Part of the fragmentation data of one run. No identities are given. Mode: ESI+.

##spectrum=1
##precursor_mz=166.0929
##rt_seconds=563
m/z,intensidade
83.059,7
124.086,100
125.072,7
148.088,9
149.070,4
149.086,9
$$$$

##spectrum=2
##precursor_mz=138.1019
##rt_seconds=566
m/z,intensidade
91.054,11
98.061,9
110.063,10
134.974,7
138.104,100
$$$$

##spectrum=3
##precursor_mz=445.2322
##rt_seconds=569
m/z,intensidade
101.070,4
138.063,8
151.015,6
158.023,4
177.028,6
178.091,4
179.072,10
180.110,4
184.776,5
184.894,5
186.978,6
187.090,5
193.072,5
195.022,5
195.976,8
263.954,9
333.108,4
350.196,4
352.228,4
371.161,6
399.237,6
442.185,5
442.891,6
443.180,5
443.230,6
443.276,8
443.335,75
445.235,100
$$$$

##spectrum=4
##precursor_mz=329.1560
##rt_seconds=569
m/z,intensidade
87.976,4
90.977,13
104.989,7
123.040,10
124.089,7
138.066,11
148.002,4
149.060,23
149.127,6
152.989,5
166.095,5
167.084,7
167.102,7
173.002,5
186.890,4
197.074,6
197.103,14
207.123,12
209.138,4
231.063,5
240.975,5
253.178,5
284.903,5
295.149,4
299.132,5
301.166,5
327.182,6
329.154,100
$$$$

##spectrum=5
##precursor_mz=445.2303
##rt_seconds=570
m/z,intensidade
101.071,8
132.988,9
139.075,13
175.031,6
179.103,8
181.083,6
197.067,6
210.997,8
251.132,9
252.889,7
263.962,7
281.134,8
281.973,6
284.082,8
315.098,13
318.824,10
331.947,9
333.105,21
345.171,8
356.127,11
389.187,10
389.221,9
390.182,8
399.236,15
408.986,7
443.219,11
443.268,11
443.330,100
$$$$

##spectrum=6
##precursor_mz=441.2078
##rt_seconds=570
m/z,intensidade
87.042,58
141.048,35
152.074,47
169.161,39
185.889,37
193.084,42
223.945,39
237.106,88
255.123,39
267.124,58
267.155,35
287.108,33
304.972,77
307.112,42
308.116,47
315.092,49
324.134,42
332.652,61
367.163,51
369.221,35
374.139,33
420.926,56
423.389,39
438.257,35
439.100,39
439.228,100
439.303,53
441.205,74
$$$$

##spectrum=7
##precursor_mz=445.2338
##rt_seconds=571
m/z,intensidade
133.086,2
147.010,2
158.953,2
179.037,3
187.885,2
195.972,6
211.095,4
233.058,2
251.080,4
259.031,4
263.949,4
275.061,4
293.018,3
315.097,4
317.200,3
328.181,3
331.950,5
353.232,3
369.196,2
383.201,2
389.170,4
399.917,3
427.260,3
441.092,3
443.218,10
443.263,3
443.335,47
445.238,100
$$$$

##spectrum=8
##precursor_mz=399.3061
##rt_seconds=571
m/z,intensidade
80.950,3
119.005,4
157.032,3
162.997,4
176.128,4
179.071,4
182.006,3
185.883,5
207.096,4
207.979,4
209.085,4
230.204,3
234.033,4
239.111,4
259.182,4
283.252,3
315.980,4
330.165,5
337.049,3
347.150,5
352.911,4
373.412,4
381.194,3
383.188,4
397.174,6
397.220,3
397.287,8
399.307,100
$$$$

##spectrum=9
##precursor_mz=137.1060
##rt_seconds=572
m/z,intensidade
96.082,27
97.079,14
109.076,22
122.085,16
137.104,100
$$$$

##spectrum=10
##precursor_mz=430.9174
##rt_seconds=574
m/z,intensidade
83.083,9
90.977,23
101.071,11
127.111,7
157.006,7
158.965,35
162.996,7
190.056,8
205.123,7
209.030,10
214.984,8
216.921,10
226.255,7
226.952,100
227.026,9
228.955,7
240.101,8
261.048,7
284.780,9
297.119,7
300.970,7
316.951,7
359.124,7
415.256,9
428.197,7
428.311,13
429.220,17
429.285,52
$$$$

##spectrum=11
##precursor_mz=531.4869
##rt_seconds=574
m/z,intensidade
90.978,8
123.080,2
158.961,4
162.985,2
196.979,3
200.862,3
202.023,3
209.032,4
226.951,49
228.954,3
255.015,2
255.139,3
257.058,3
295.012,3
298.963,6
331.953,3
335.989,3
338.106,4
346.879,3
348.964,3
362.939,3
395.418,3
401.058,3
436.938,6
489.009,3
529.268,3
529.367,6
531.487,100
$$$$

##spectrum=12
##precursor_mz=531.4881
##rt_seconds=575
m/z,intensidade
90.976,7
95.039,1
123.079,1
135.005,1
148.009,1
158.956,1
184.886,1
226.950,23
233.027,1
267.109,1
281.085,2
295.146,1
295.975,1
331.948,3
350.060,2
352.916,1
361.055,1
368.947,1
414.953,2
417.095,1
436.937,3
446.066,2
518.191,2
526.749,1
529.313,1
529.396,2
529.870,1
531.487,100
$$$$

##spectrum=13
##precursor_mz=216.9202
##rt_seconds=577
m/z,intensidade
80.947,100
82.946,22
90.978,43
124.082,16
132.040,13
148.008,16
148.937,8
161.095,9
169.071,12
175.097,8
176.112,23
177.078,9
194.019,9
200.111,9
215.082,13
$$$$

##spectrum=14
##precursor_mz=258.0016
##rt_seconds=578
m/z,intensidade
87.978,14
90.977,100
104.005,10
105.001,8
107.965,14
118.067,9
124.082,9
136.091,6
148.008,8
155.967,7
175.100,8
190.019,26
190.906,6
191.018,15
191.062,5
241.105,9
256.262,13
$$$$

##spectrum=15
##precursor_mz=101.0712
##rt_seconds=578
m/z,intensidade
83.087,4
101.071,100
$$$$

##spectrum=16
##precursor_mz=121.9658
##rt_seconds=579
m/z,intensidade
83.062,3
95.065,5
121.965,100
$$$$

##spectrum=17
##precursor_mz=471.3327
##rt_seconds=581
m/z,intensidade
87.978,6
104.009,9
123.053,4
137.032,4
148.004,7
153.128,4
157.941,4
167.070,4
173.991,4
175.137,6
200.924,5
225.070,4
237.104,4
251.158,4
272.121,4
277.111,5
295.077,4
321.206,5
323.137,4
335.934,6
336.022,5
337.100,34
362.894,5
403.136,4
405.126,4
413.179,4
469.358,10
471.332,100
$$$$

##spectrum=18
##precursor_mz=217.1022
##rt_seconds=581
m/z,intensidade
80.948,29
82.946,5
90.978,17
121.092,4
127.111,2
135.068,2
148.931,3
157.009,2
158.100,4
160.095,3
162.078,3
177.071,3
182.080,3
201.064,4
201.083,4
217.104,100
$$$$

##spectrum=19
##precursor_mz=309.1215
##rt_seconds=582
m/z,intensidade
90.976,38
123.041,80
142.938,49
143.058,49
152.967,80
162.904,64
166.053,42
168.008,42
170.997,40
172.977,71
193.994,44
195.075,44
195.933,44
195.970,40
204.107,49
227.032,40
241.040,47
251.089,51
251.129,44
252.117,67
253.149,44
263.946,53
267.148,47
268.157,38
270.281,49
272.140,44
307.152,100
307.176,56
$$$$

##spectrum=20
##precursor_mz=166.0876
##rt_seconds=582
m/z,intensidade
84.045,5
124.087,100
125.086,9
148.086,6
$$$$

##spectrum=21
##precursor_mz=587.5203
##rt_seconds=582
m/z,intensidade
87.979,21
157.123,19
158.959,27
200.949,19
218.925,20
226.946,21
235.963,100
239.987,21
263.959,35
271.164,27
337.103,19
352.901,20
368.957,44
382.969,20
383.142,21
401.131,24
427.910,23
449.445,21
451.303,26
457.884,21
494.839,23
494.895,45
517.382,21
535.327,19
541.045,20
583.909,20
584.410,24
585.508,21
$$$$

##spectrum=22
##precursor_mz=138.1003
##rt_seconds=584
m/z,intensidade
137.071,11
137.107,79
138.058,13
138.103,100
$$$$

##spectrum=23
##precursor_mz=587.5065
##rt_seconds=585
m/z,intensidade
122.983,7
195.970,27
198.009,6
205.085,7
218.145,8
235.962,8
310.307,9
332.268,14
337.108,9
352.902,6
353.090,6
374.185,9
386.229,7
386.955,14
426.920,13
473.865,10
489.423,6
494.907,10
533.363,9
543.348,13
550.094,8
565.883,7
577.628,8
584.470,10
584.564,10
585.491,11
585.892,7
587.501,100
$$$$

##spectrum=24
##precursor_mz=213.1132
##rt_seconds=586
m/z,intensidade
104.012,8
118.051,5
124.942,7
131.061,5
145.075,7
151.998,5
162.114,7
171.114,7
173.107,5
211.116,8
213.111,100
$$$$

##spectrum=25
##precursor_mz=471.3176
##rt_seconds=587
m/z,intensidade
147.016,42
153.085,34
165.089,56
170.029,100
173.133,37
173.988,54
178.991,34
179.099,53
187.796,34
191.013,69
203.973,44
234.020,37
261.035,47
265.963,36
269.076,34
278.983,34
293.031,44
295.003,41
295.889,66
301.017,66
323.985,39
335.260,36
337.080,36
337.106,41
348.932,53
407.033,39
426.938,51
469.259,80
$$$$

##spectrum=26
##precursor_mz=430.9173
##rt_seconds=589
m/z,intensidade
83.064,7
90.975,50
100.117,7
148.085,8
148.107,7
158.964,17
177.089,5
190.017,9
191.107,6
196.998,6
205.077,6
216.919,12
226.951,100
231.021,6
260.007,9
295.168,7
297.138,6
301.078,8
362.885,6
362.923,8
365.136,10
371.145,9
390.228,6
412.274,7
428.306,20
429.229,17
429.282,25
429.320,23
$$$$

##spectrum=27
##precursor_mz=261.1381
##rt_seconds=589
m/z,intensidade
90.977,100
121.087,41
123.092,25
125.033,39
126.025,93
149.018,24
158.967,57
160.093,26
161.068,20
176.081,18
178.120,22
202.098,19
205.143,29
218.107,21
256.888,21
$$$$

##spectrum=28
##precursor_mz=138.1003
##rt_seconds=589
m/z,intensidade
82.070,5
96.057,3
98.074,5
110.073,4
121.075,9
138.103,100
$$$$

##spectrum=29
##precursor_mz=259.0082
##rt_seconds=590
m/z,intensidade
90.976,100
104.009,28
105.005,12
122.994,12
123.083,12
147.016,12
148.007,20
154.970,10
160.088,10
177.111,14
190.022,44
190.968,17
191.014,21
191.048,13
199.110,10
203.051,9
240.125,13
$$$$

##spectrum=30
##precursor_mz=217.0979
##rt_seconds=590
m/z,intensidade
80.947,100
82.945,13
90.975,91
134.072,36
135.096,19
148.086,14
158.961,25
160.083,16
170.996,13
175.101,18
215.121,16
$$$$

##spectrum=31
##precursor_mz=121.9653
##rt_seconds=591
m/z,intensidade
105.070,6
107.057,7
121.967,100
$$$$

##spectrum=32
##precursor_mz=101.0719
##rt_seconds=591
m/z,intensidade
83.086,2
101.071,100
$$$$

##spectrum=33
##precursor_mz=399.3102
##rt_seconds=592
m/z,intensidade
120.953,3
121.104,5
140.035,4
161.020,3
170.957,2
181.085,3
190.988,2
193.044,3
195.963,3
226.949,9
230.989,3
235.076,4
237.122,4
243.117,2
262.940,3
263.954,2
270.962,2
331.899,3
333.997,3
334.867,3
341.197,3
343.377,3
345.217,2
351.121,3
379.346,3
397.191,5
397.288,3
399.308,100
$$$$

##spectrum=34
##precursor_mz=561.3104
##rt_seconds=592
m/z,intensidade
90.975,11
101.064,6
169.035,7
181.166,7
190.021,7
190.997,6
195.973,11
199.033,5
211.133,6
223.889,5
226.948,12
228.958,6
251.054,6
265.009,5
295.895,8
306.892,6
338.276,9
429.011,5
444.892,6
496.960,6
503.280,6
515.302,9
516.349,9
552.414,11
555.638,6
557.183,7
559.382,100
559.515,74
$$$$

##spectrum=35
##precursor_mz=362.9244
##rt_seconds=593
m/z,intensidade
90.975,52
123.043,9
151.987,10
158.923,8
158.965,79
163.083,7
164.078,7
167.013,10
191.015,15
203.213,8
226.950,100
227.952,7
252.138,7
291.124,9
292.798,10
297.128,9
301.164,10
302.180,10
315.710,8
320.090,7
337.154,8
347.192,10
359.300,8
360.369,11
361.152,18
361.242,12
361.345,8
362.926,7
$$$$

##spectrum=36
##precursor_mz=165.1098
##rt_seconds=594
m/z,intensidade
83.061,4
107.061,5
123.091,13
124.086,100
124.134,4
125.072,7
125.083,6
148.085,18
149.079,5
165.112,97
$$$$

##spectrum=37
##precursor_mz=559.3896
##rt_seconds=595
m/z,intensidade
85.102,7
87.045,9
90.977,5
101.072,7
117.090,6
190.019,9
195.101,5
195.969,5
197.108,7
200.956,6
233.166,5
261.169,5
323.047,5
337.101,8
353.793,7
375.182,7
386.958,5
421.227,6
425.188,8
458.273,5
460.136,5
511.424,7
515.316,15
518.965,5
556.363,11
557.295,9
557.375,9
559.383,100
$$$$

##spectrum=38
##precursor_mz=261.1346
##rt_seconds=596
m/z,intensidade
87.976,14
90.976,60
126.031,100
176.977,23
177.113,16
189.093,15
190.972,25
225.145,15
231.125,17
231.149,17
238.881,21
243.128,22
$$$$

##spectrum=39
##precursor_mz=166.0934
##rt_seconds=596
m/z,intensidade
107.062,5
124.086,100
125.073,13
149.082,9
$$$$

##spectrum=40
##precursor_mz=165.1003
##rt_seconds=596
m/z,intensidade
83.058,7
84.047,5
106.943,4
107.058,14
124.044,7
124.086,100
125.074,13
125.111,5
148.085,21
149.068,10
149.088,4
$$$$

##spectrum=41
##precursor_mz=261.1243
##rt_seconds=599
m/z,intensidade
90.977,7
126.028,22
135.007,3
145.014,4
148.009,3
158.964,4
183.102,4
190.896,3
192.123,3
201.120,7
220.074,4
249.090,3
261.128,100
$$$$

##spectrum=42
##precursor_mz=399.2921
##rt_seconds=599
m/z,intensidade
87.978,83
99.076,74
120.989,60
123.034,91
123.052,97
125.055,74
153.047,74
162.974,71
162.997,69
169.028,66
178.993,69
184.892,66
195.959,69
224.982,100
226.949,86
233.035,74
233.122,69
241.035,63
248.976,69
263.952,80
268.996,83
288.277,74
289.292,74
300.196,69
313.130,89
320.162,89
397.124,71
397.174,91
$$$$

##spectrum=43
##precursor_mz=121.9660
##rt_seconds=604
m/z,intensidade
98.949,6
103.955,7
107.074,5
121.965,100
$$$$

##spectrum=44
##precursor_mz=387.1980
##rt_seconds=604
m/z,intensidade
80.948,6
82.944,5
123.077,5
148.010,5
152.967,4
184.968,4
190.021,5
191.013,3
195.094,7
218.999,5
246.113,4
252.865,9
253.010,4
253.106,4
255.120,5
297.232,4
307.197,4
311.176,5
316.913,5
320.178,7
321.129,5
341.187,12
370.218,4
385.135,5
385.197,8
385.254,27
385.279,24
387.197,100
$$$$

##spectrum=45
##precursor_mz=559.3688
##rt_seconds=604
m/z,intensidade
87.044,47
118.973,7
158.962,9
174.954,6
205.127,6
209.074,6
226.954,21
289.147,6
295.903,6
299.131,6
330.022,6
337.105,7
346.970,8
350.011,6
352.898,6
383.199,6
391.075,6
421.089,8
427.231,6
439.102,7
472.804,6
515.321,8
516.327,6
557.297,6
557.369,17
557.446,9
557.520,13
559.373,100
$$$$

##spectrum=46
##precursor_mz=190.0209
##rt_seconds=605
m/z,intensidade
87.978,100
104.008,96
105.002,41
121.079,11
122.011,10
123.960,11
125.069,25
133.073,15
148.062,15
148.088,26
149.107,17
151.113,12
160.097,12
163.124,12
172.036,19
175.119,17
$$$$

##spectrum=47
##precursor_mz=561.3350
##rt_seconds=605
m/z,intensidade
139.076,8
170.030,10
181.094,9
191.016,6
217.045,6
226.950,25
235.093,6
281.268,8
285.301,5
295.274,9
295.902,10
317.839,6
327.138,6
327.877,9
329.099,8
423.998,6
426.363,7
514.380,6
515.288,6
515.346,10
526.232,6
531.177,9
552.311,6
558.488,7
559.378,60
559.519,71
559.749,9
561.330,100
$$$$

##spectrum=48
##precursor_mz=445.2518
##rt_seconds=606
m/z,intensidade
101.069,15
158.961,12
178.004,10
179.030,8
179.065,21
191.013,13
195.057,8
195.972,14
211.060,11
226.948,12
235.971,11
252.200,10
263.958,20
296.193,9
297.952,8
313.086,8
313.157,10
315.090,18
317.007,9
319.246,12
331.945,18
378.838,11
389.174,24
396.924,9
399.232,19
413.225,9
443.257,15
443.335,100
$$$$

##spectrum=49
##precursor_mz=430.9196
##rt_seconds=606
m/z,intensidade
80.949,5
90.976,48
123.079,7
148.046,8
158.948,9
158.967,26
170.027,5
183.066,6
195.968,7
211.033,6
216.900,10
226.951,100
235.962,11
281.035,6
293.886,5
294.936,10
297.039,7
311.298,5
351.177,6
360.389,5
361.242,7
362.917,6
383.942,7
428.100,5
428.228,11
428.306,37
429.213,7
429.282,56
$$$$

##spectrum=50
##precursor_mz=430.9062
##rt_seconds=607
m/z,intensidade
90.978,24
120.007,4
147.015,4
152.960,4
158.962,15
170.030,8
181.086,4
226.953,100
227.956,6
233.025,6
249.098,5
261.113,4
293.977,4
294.968,4
295.938,4
298.024,4
349.983,4
365.132,14
428.308,22
429.242,15
429.285,34
429.332,15
$$$$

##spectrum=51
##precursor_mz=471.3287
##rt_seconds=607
m/z,intensidade
123.040,5
135.002,4
147.016,8
168.034,5
175.143,5
184.988,4
189.131,5
190.023,4
191.014,7
191.997,4
200.956,4
203.060,4
214.112,4
226.947,4
227.952,4
233.029,8
279.126,5
287.159,6
337.097,13
337.206,4
384.978,4
401.254,5
423.338,6
451.095,4
469.249,13
469.308,7
469.347,5
471.331,100
$$$$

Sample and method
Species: Homo sapiens
MS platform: impact
Extract: ethanol-water (9:1)
Material: feces
Method: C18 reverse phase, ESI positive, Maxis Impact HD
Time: day 12
Clinical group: healthy
Study: Malawi Legume Study
MassIVE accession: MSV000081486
